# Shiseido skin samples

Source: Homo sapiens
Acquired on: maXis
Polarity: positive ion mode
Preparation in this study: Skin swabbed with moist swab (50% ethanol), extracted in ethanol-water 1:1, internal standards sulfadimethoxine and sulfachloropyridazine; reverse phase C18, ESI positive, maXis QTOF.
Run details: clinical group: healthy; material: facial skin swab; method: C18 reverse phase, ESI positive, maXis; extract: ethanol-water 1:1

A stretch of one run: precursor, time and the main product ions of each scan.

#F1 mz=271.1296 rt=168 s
111.0794; 61
144.9805; 17
153.0083; 40
161.0631; 69
176.0383; 37
183.0788; 38
193.1232; 40
195.0915; 30
212.2051; 38
215.0538; 22
216.9400; 67
219.0127; 32
234.9544; 33
235.9584; 45
246.9597; 36
252.9656; 100
253.1277; 38
254.1188; 45

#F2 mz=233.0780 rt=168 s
174.0314; 15
179.1054; 13
201.9426; 19
207.0049; 11
216.0421; 14
233.0769; 100

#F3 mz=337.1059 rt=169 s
105.0359; 8
127.0850; 8
149.1279; 9
167.0703; 12
170.0746; 11
173.0794; 6
178.9961; 11
181.0833; 8
189.0043; 10
197.1682; 6
199.0757; 15
219.1021; 15
221.1166; 8
222.0279; 7
233.0716; 11
239.0164; 7
249.1152; 10
249.1328; 14
253.0251; 13
270.0369; 7
281.0402; 9
289.0810; 15
290.0987; 9
295.0979; 7
299.2206; 12
305.0929; 21
307.1500; 10
314.1051; 14
316.0977; 9
319.1914; 9
319.6613; 11
326.8795; 11
329.0804; 7
335.1413; 25
335.1864; 8
337.1024; 100

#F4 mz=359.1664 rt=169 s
116.0273; 8
129.0492; 8
139.0472; 14
151.0927; 11
165.0854; 6
166.0570; 12
180.0523; 13
189.0743; 8
193.0615; 13
199.0583; 6
207.0558; 8
211.0711; 10
227.0856; 9
227.1592; 6
231.0969; 10
233.0670; 8
234.0685; 14
235.1205; 9
249.0363; 9
249.1009; 11
262.1092; 7
271.9174; 12
277.0919; 13
278.2046; 9
279.9454; 15
283.1841; 7
297.0092; 7
306.0309; 7
321.1278; 11
325.0552; 10
326.0185; 6
328.1004; 10
331.2090; 8
346.0904; 9
357.1873; 6
359.1644; 100

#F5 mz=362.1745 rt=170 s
109.0284; 53
120.0768; 32
133.0845; 58
151.0954; 63
160.1313; 29
167.0682; 84
173.0702; 29
185.0815; 44
192.0801; 25
195.1280; 30
241.1083; 29
249.1154; 45
268.8798; 36
277.1285; 28
279.1281; 26
281.9850; 32
301.0976; 35
303.1465; 100
305.1574; 27
309.1282; 32
314.1107; 35
321.2115; 57
321.8861; 31
323.1362; 31
329.1638; 26
332.2111; 29
333.1262; 40
333.2611; 36
335.6758; 49
337.0673; 46
346.9803; 27
347.1618; 51
348.1453; 36
360.1523; 47
360.2046; 31
362.1733; 88

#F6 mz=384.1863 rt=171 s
129.0557; 3
153.0548; 4
173.0732; 5
196.1341; 5
208.0509; 6
217.0910; 5
219.0838; 4
232.0548; 3
240.0947; 7
241.1013; 5
249.0865; 6
251.0813; 4
261.1322; 11
269.1327; 3
276.9985; 7
278.0574; 8
279.1659; 5
283.0294; 4
283.1448; 8
285.1233; 8
292.9070; 5
305.7258; 2
305.8977; 3
337.1115; 4
344.1401; 3
345.1419; 3
347.1778; 5
357.1769; 6
362.1140; 7
364.9086; 4
366.8685; 5
367.2731; 6
381.6759; 24
382.1769; 15
382.6838; 11
384.1853; 100

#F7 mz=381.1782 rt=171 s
107.0499; 7
120.0793; 5
129.0545; 7
160.0616; 6
173.0795; 12
174.0709; 6
179.0658; 6
181.0491; 8
184.0991; 5
185.1067; 5
187.0818; 5
189.0740; 5
207.0760; 5
210.0807; 12
215.1395; 11
217.1133; 5
218.1821; 6
221.1257; 9
231.0575; 6
234.0881; 6
241.1078; 6
247.0463; 6
250.1150; 8
261.1331; 5
262.1341; 5
273.1239; 7
279.1694; 12
287.1340; 5
305.1494; 9
307.1367; 5
336.9075; 5
357.1773; 5
357.1973; 7
365.1612; 11
379.2152; 7
381.1791; 100

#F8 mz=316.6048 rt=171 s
98.9774; 43
118.0675; 14
129.1014; 17
146.9978; 43
149.0584; 13
154.0678; 16
156.0886; 14
167.0709; 36
187.0485; 19
189.0064; 57
195.0112; 23
199.0768; 16
201.0055; 16
203.0639; 14
204.0613; 15
205.0888; 15
206.0672; 20
219.1013; 38
236.9489; 16
239.0700; 16
249.1165; 41
261.1345; 16
265.0648; 21
269.0904; 14
278.0970; 15
279.1472; 14
292.0729; 14
297.2072; 15
299.0449; 14
299.0767; 13
300.1575; 14
301.1741; 17
305.0923; 100
306.1065; 17
313.8123; 13
314.0994; 50

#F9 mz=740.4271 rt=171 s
109.0259; 13
133.0873; 10
153.0529; 12
239.1561; 11
241.1076; 23
285.1333; 19
288.0885; 12
303.1476; 18
319.0157; 12
329.1596; 23
376.1414; 10
391.1915; 30
392.1979; 13
431.1316; 10
435.2257; 27
436.2330; 11
460.0930; 14
479.1195; 10
479.2546; 25
498.6860; 10
509.2674; 10
523.2748; 33
524.2982; 23
544.9506; 14
567.3057; 10
570.0733; 10
593.6972; 10
611.4569; 10
676.4524; 14
691.3866; 16
691.4757; 10
692.3742; 37
723.3914; 14
737.2603; 39
738.2792; 11
740.4362; 100

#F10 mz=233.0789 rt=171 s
189.1144; 24
192.8755; 19
197.1183; 26
206.0878; 28
209.9564; 34
214.9725; 15
215.0145; 16
233.0812; 100

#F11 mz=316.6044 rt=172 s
93.0702; 18
98.9777; 25
125.0969; 13
127.0893; 18
128.9871; 14
132.0811; 14
149.0569; 39
162.0715; 19
170.0629; 25
181.0477; 23
189.0046; 28
192.0591; 16
195.0666; 17
207.0160; 12
211.0674; 15
221.0658; 16
223.2303; 17
230.0694; 20
231.0970; 13
232.0249; 15
241.0724; 14
243.0132; 15
249.1120; 72
250.1189; 15
253.0334; 13
271.0457; 13
273.1662; 11
287.0809; 14
296.0822; 15
298.0827; 14
299.9040; 17
301.1466; 28
305.0976; 100
306.0954; 15
311.0415; 11
314.1010; 60

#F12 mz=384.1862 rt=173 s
89.0640; 21
97.0282; 16
110.0728; 22
128.9872; 14
132.0694; 17
133.0882; 13
166.1579; 12
168.0750; 14
171.0702; 20
174.0830; 11
175.1340; 12
196.0014; 14
199.0808; 23
201.0095; 19
202.1082; 10
217.1055; 17
218.0993; 11
239.1418; 14
251.1267; 15
271.0747; 11
277.0594; 14
290.0908; 11
293.1479; 14
296.0993; 26
296.1967; 10
301.1031; 10
305.1551; 21
306.0818; 15
318.9425; 16
322.1109; 17
328.8965; 15
332.1476; 12
359.2576; 11
370.8733; 10
381.6823; 21
384.1839; 100

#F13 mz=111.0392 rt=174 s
81.5220; 42
89.5050; 34
97.0280; 27
97.5305; 25
99.5314; 100
100.0293; 29

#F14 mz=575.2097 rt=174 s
131.0435; 21
153.0575; 19
157.0477; 17
157.0844; 44
157.1061; 13
185.1024; 15
197.0773; 13
207.0767; 19
247.0399; 17
252.0417; 14
259.1151; 19
261.1357; 14
267.1671; 13
271.1524; 14
281.1393; 14
301.9051; 15
310.1714; 15
366.1362; 13
377.9513; 19
379.0757; 16
382.6797; 15
385.6727; 14
394.0181; 16
397.1265; 14
429.4182; 19
444.1621; 14
461.2856; 22
480.9753; 31
492.1571; 15
524.8359; 22
561.3093; 23
561.7131; 25
572.2637; 15
572.3008; 22
573.2710; 14
575.2043; 100

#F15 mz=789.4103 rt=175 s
133.0880; 1
199.1122; 2
240.1340; 1
304.0937; 1
315.1203; 1
318.9392; 1
338.1148; 1
349.1873; 1
365.2278; 1
369.2235; 1
449.4294; 1
479.7275; 1
487.0463; 1
492.5058; 2
494.1992; 1
518.7655; 1
526.5086; 1
529.7135; 1
548.1741; 1
551.2985; 1
568.2921; 1
574.0827; 1
576.9599; 1
578.6810; 1
597.4285; 1
616.7978; 1
643.7367; 1
651.3228; 1
671.8673; 1
681.9333; 1
694.8268; 2
704.8823; 1
757.3740; 1
759.4120; 1
786.6213; 1
789.4100; 100

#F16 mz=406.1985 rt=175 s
89.0576; 7
107.0553; 5
133.0805; 5
136.0804; 5
173.0762; 7
193.0975; 6
214.0008; 3
247.0105; 3
261.1311; 4
262.1328; 7
277.1577; 8
278.1059; 3
285.9100; 5
289.1256; 3
303.1520; 6
309.0810; 4
313.1682; 4
314.8510; 4
329.1501; 4
333.8571; 4
335.8254; 5
339.1075; 3
341.1470; 4
357.1518; 3
382.0954; 4
392.8268; 4
403.1817; 3
403.6882; 16
404.1986; 11
406.1984; 100

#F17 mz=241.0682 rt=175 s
137.0963; 12
138.1333; 4
138.9692; 10
140.1466; 16
159.0815; 12
163.0775; 17
172.1098; 16
177.1519; 12
181.0478; 26
205.1973; 11
206.1222; 15
228.1323; 7
241.0663; 100

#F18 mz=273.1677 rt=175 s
86.9504; 5
153.0888; 5
207.0734; 8
217.0632; 8
219.9179; 10
228.0229; 6
232.1009; 6
234.9523; 6
253.9635; 4
256.0759; 9
257.1021; 12
257.2456; 6
273.1664; 100

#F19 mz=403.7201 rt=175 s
89.0601; 53
105.0490; 33
109.0317; 36
109.0974; 45
127.0352; 38
153.0586; 35
160.0613; 38
167.0667; 46
173.0793; 97
175.1043; 48
183.0290; 33
211.1199; 32
217.1057; 100
233.0698; 28
234.0908; 31
235.0665; 38
267.1511; 31
296.0987; 52
304.1162; 36
305.1619; 47
307.1405; 41
317.1602; 34
329.1666; 51
333.1551; 46
347.1953; 30
349.1886; 62
350.1955; 30
357.1686; 38
380.1348; 41
385.2006; 29
386.9148; 32
387.4520; 63
387.6766; 39
391.9671; 43
393.7182; 47
394.2296; 30

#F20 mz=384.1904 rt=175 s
83.0866; 19
109.0312; 25
109.1002; 26
129.0551; 22
133.0872; 24
151.1195; 17
153.0567; 26
155.1102; 14
157.0620; 19
167.0719; 17
178.0894; 21
195.1161; 20
196.1298; 16
217.1034; 26
239.1494; 17
241.0813; 17
241.1151; 26
249.9803; 18
259.1111; 17
283.1502; 16
304.1498; 14
308.9741; 17
310.0911; 19
314.1701; 19
327.2063; 16
331.1677; 15
331.2213; 20
334.0245; 21
339.7113; 19
345.2254; 15
347.1636; 33
349.1834; 16
363.0025; 18
376.1738; 19
381.6793; 48
384.1883; 100

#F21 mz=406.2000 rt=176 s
133.0814; 11
172.0739; 12
187.1146; 10
209.1170; 8
211.0870; 10
217.0847; 8
226.1260; 14
228.1694; 8
241.1187; 9
249.1243; 6
285.1385; 9
287.0469; 8
292.9038; 8
297.0911; 12
303.1385; 7
305.0475; 6
305.1489; 6
308.8951; 7
321.1141; 9
322.1218; 10
327.3249; 13
329.1888; 9
340.0581; 8
349.1685; 9
357.8558; 8
359.8754; 7
373.1809; 8
381.1820; 9
387.6767; 9
388.9242; 13
389.2041; 9
395.2505; 9
399.1165; 9
403.2225; 7
403.9909; 8
406.2015; 100

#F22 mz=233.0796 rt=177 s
103.0306; 11
107.0507; 15
111.0842; 18
207.0594; 12
215.0508; 4
216.9404; 9
233.0799; 100

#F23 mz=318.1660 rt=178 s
129.0722; 10
144.0597; 13
165.0753; 7
177.1142; 9
219.0859; 7
224.9818; 6
226.9210; 4
231.0766; 6
247.0452; 2
247.2217; 3
248.2079; 3
248.8867; 3
259.1179; 14
262.1400; 10
264.2033; 7
265.1961; 9
269.7127; 8
270.1964; 9
287.1582; 13
293.0477; 2
298.9267; 10
300.9187; 6
302.1233; 6
318.1624; 100

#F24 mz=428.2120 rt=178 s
116.0408; 4
157.0471; 6
171.0656; 5
173.0780; 5
181.1379; 7
189.0492; 4
208.0609; 5
216.1240; 33
217.1039; 13
223.1030; 7
238.1515; 4
241.0991; 6
259.1129; 4
261.1268; 5
263.1200; 6
265.9006; 5
278.1127; 7
282.0968; 7
283.1856; 6
300.1403; 6
312.9190; 6
325.1364; 8
331.1134; 5
337.1513; 7
349.1823; 5
350.1984; 6
362.8552; 4
388.1185; 6
391.1929; 6
393.2050; 8
401.2052; 4
401.7046; 6
425.1599; 5
425.1930; 4
425.7026; 18
428.2114; 100

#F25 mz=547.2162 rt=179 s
110.0690; 3
118.0007; 3
133.0851; 4
161.0918; 3
165.0509; 3
183.0647; 3
197.0845; 3
203.0659; 4
222.1247; 3
267.1607; 4
275.1614; 3
299.1949; 4
306.1444; 4
322.1513; 5
347.1820; 3
373.0657; 3
377.0782; 3
392.1187; 3
405.6693; 3
422.4900; 4
444.0177; 4
444.1832; 3
471.2904; 3
495.7708; 3
498.4837; 3
498.7150; 3
500.4848; 3
516.7824; 4
526.9836; 8
529.1389; 4
540.7495; 4
541.7556; 3
544.4546; 4
545.2026; 9
545.5125; 4
547.2177; 100

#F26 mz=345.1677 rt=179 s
122.0352; 14
133.0658; 51
137.0584; 100
138.0596; 39
151.0752; 39
151.0938; 12
155.0847; 11
163.0747; 94
177.0951; 14
181.0529; 19
181.0772; 13
182.0577; 26
198.1287; 21
201.1476; 17
207.0434; 15
209.1121; 12
215.0992; 24
237.0229; 13
253.1297; 4
255.0633; 13
269.0407; 12
271.0222; 14
271.1718; 12
285.1764; 13
292.8922; 10
295.1438; 25
296.1351; 18
299.1059; 18
305.0969; 17
317.1031; 15
327.1522; 53
328.1626; 12
338.9142; 17
339.8563; 23
343.2091; 5

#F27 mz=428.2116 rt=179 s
81.0330; 17
84.0786; 19
133.0850; 17
147.0736; 22
173.0762; 11
195.0198; 12
211.1430; 18
217.1043; 18
218.1075; 13
220.1030; 25
227.1700; 14
233.1163; 15
253.1662; 13
259.1162; 19
261.1316; 20
299.1619; 14
305.1573; 14
307.1385; 14
313.1269; 19
330.8251; 23
330.8957; 12
334.0377; 14
347.1602; 14
349.1814; 11
357.1202; 12
368.8815; 17
382.8596; 13
393.2193; 12
403.1254; 14
417.9070; 16
422.9737; 11
425.7044; 34
428.2126; 100

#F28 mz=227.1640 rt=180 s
109.1049; 56
114.0993; 33
123.0799; 64
131.9738; 24
133.1075; 24
166.0939; 19
169.1223; 28
173.1283; 27
191.1396; 51
193.1194; 6
209.1544; 100
209.1834; 23
210.1554; 48
211.0952; 26
211.1586; 17

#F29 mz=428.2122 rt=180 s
109.0313; 10
129.0548; 7
133.0860; 10
166.0865; 8
181.0510; 7
191.0714; 11
193.0981; 7
195.1133; 11
198.0808; 8
201.0713; 8
217.1004; 10
238.1170; 6
239.1586; 21
241.1047; 8
247.1531; 12
261.0933; 8
261.1327; 11
264.1012; 9
267.1576; 13
283.1810; 7
291.1179; 6
308.2265; 7
327.0786; 10
327.2173; 7
329.1492; 8
344.9696; 14
347.1815; 10
366.2736; 9
367.1417; 7
370.0544; 9
381.0125; 8
400.0419; 6
412.1123; 10
425.2121; 6
425.7115; 15
428.2089; 100

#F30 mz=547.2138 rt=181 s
136.9199; 62
167.0729; 44
177.1110; 55
179.0719; 64
193.0814; 43
222.0809; 41
226.0933; 34
247.0892; 46
265.1756; 57
271.1167; 36
277.1338; 93
294.1497; 34
304.1417; 39
314.6692; 69
327.1527; 42
345.1464; 66
354.1088; 56
373.1606; 40
391.1977; 30
425.4970; 25
434.6575; 34
439.1696; 44
444.7496; 28
450.7331; 28
469.1897; 59
477.6903; 63
479.1647; 26
486.7679; 44
494.8421; 34
501.2157; 57
507.5952; 63
511.8542; 28
515.0322; 100
532.1953; 44
544.9980; 85
545.2531; 77

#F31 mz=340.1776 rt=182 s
190.0398; 45
191.0078; 42
222.1424; 47
223.1002; 43
240.0814; 53
257.1424; 37
259.0532; 44
265.1006; 44
267.0816; 37
268.7210; 10
268.9691; 10
272.9151; 24
279.0267; 28
279.1179; 38
279.1603; 38
280.1554; 28
281.1448; 40
293.0985; 14
296.1286; 21
297.1052; 100
297.7218; 35
305.1064; 25
306.1091; 52
314.7945; 14
316.1398; 16
323.1817; 38
337.6709; 28
338.1777; 45

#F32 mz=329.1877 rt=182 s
133.0859; 61
144.0749; 83
181.1144; 55
201.0818; 46
206.1206; 24
219.0462; 12
225.8983; 65
228.1404; 54
228.9902; 27
230.9307; 57
233.0985; 28
235.1130; 44
237.0953; 99
238.0936; 42
244.1004; 63
259.0984; 38
270.1211; 58
274.1977; 41
276.1076; 10
277.9063; 59
284.1799; 35
291.1752; 35
294.9180; 100
301.1318; 44
306.1941; 56
311.1260; 9
312.9364; 31
313.2769; 48
327.1830; 52
327.2070; 38

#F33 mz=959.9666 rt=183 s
232.0892; 21
265.1118; 14
309.8271; 17
343.1422; 9
378.1512; 15
384.2088; 9
412.1917; 16
419.9487; 11
431.0804; 8
450.0951; 13
484.8319; 9
506.0251; 14
527.1628; 10
569.2674; 7
579.9503; 11
581.9379; 15
591.0472; 20
643.4711; 11
714.9362; 7
721.6337; 18
753.3472; 11
754.6666; 6
794.1692; 18
796.0622; 23
799.1620; 10
800.6219; 12
829.9531; 15
833.7297; 6
856.6295; 7
879.6339; 16
890.6496; 8
922.0089; 10
926.4146; 7
952.9377; 18
957.4061; 6
959.9664; 100

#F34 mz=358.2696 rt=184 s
127.1082; 14
132.0778; 17
154.9400; 17
167.0654; 18
199.1832; 100
199.2323; 19
200.1817; 26
207.0935; 17
225.1172; 15
227.1735; 95
228.0654; 16
228.1789; 21
233.1218; 15
245.1876; 19
252.1710; 20
260.0677; 14
267.2686; 6
277.0346; 9
280.0838; 24
287.1550; 8
302.8885; 9
309.1479; 19
310.0823; 50
311.0897; 16
312.1824; 14
322.1167; 16
325.1211; 13
329.8908; 19
331.2077; 17
332.2150; 18
338.9040; 10
339.3794; 15
348.0144; 13
349.6981; 10
355.0151; 11
356.2939; 12

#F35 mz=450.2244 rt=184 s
109.0252; 13
133.0957; 12
167.0635; 12
173.0761; 11
173.0907; 9
174.0798; 9
195.1235; 11
221.0756; 6
237.1435; 8
239.1475; 16
242.0824; 12
261.1245; 19
267.0578; 9
270.1279; 9
280.1823; 8
285.1074; 6
303.1176; 11
303.1442; 6
307.1593; 12
321.0885; 7
322.1116; 8
329.1586; 9
342.1331; 8
344.1114; 11
371.1417; 10
400.2112; 6
435.2278; 14
444.7132; 12
447.7313; 15
448.2158; 5
448.3690; 5
448.5471; 17
450.2247; 100

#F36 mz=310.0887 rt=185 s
98.9753; 13
99.0445; 19
116.9863; 14
123.0783; 18
140.0475; 17
145.0473; 17
147.0646; 16
167.0757; 29
179.0258; 16
184.0751; 16
203.0865; 16
207.1060; 14
208.0745; 13
209.1185; 13
211.0732; 13
216.1258; 16
223.1307; 18
245.0876; 13
246.0980; 13
256.0302; 14
259.8633; 15
261.0376; 15
263.1096; 24
263.8746; 24
272.1433; 14
272.8687; 14
273.0880; 23
280.0836; 14
291.0996; 45
292.0297; 15
293.0711; 15
294.0786; 18
295.0816; 17
301.0864; 18
301.1372; 19
310.0883; 100

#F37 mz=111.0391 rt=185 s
98.9825; 25
99.0134; 90
100.0313; 100
109.0162; 69

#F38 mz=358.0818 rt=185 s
89.0596; 50
99.0394; 24
127.0382; 20
133.0850; 61
144.0793; 32
147.0422; 23
154.0274; 21
167.0721; 36
174.0224; 25
177.1128; 90
188.1019; 28
189.0470; 38
208.0886; 21
219.0204; 35
221.1359; 26
227.1830; 20
240.1076; 27
251.0762; 28
257.1264; 21
262.1258; 28
263.0717; 22
266.1681; 34
277.0998; 22
283.1727; 22
293.0302; 26
310.0848; 100
311.1020; 21
315.1602; 44
326.0981; 28
328.0959; 45
328.1994; 26
337.1720; 54
337.6823; 27
340.2018; 37
351.1934; 68
351.6945; 24

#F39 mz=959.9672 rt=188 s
177.0845; 21
177.1009; 16
275.1793; 16
277.0370; 14
282.0891; 16
298.1422; 21
303.1469; 25
321.9372; 16
327.0182; 16
337.8929; 14
341.0108; 13
379.1794; 14
395.1951; 22
412.1753; 12
430.0839; 12
438.9022; 11
445.1586; 14
464.9949; 17
470.1277; 15
488.1400; 19
539.2119; 12
544.0898; 22
593.2598; 18
599.2872; 15
741.3306; 24
755.3602; 18
777.1890; 27
808.0099; 16
819.1028; 13
864.2601; 21
865.2864; 18
897.2691; 12
899.7912; 15
932.9721; 16
955.3785; 17
959.9673; 100

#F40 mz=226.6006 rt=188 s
83.0099; 12
109.0998; 10
131.9700; 9
158.9955; 12
160.9472; 18
164.0786; 17
175.0251; 16
177.0008; 31
181.1195; 12
187.0463; 12
193.1102; 15
193.1580; 58
194.1596; 17
195.0084; 16
197.0879; 25
198.0576; 18
214.8333; 5
215.0933; 100
219.0183; 12
224.0902; 19
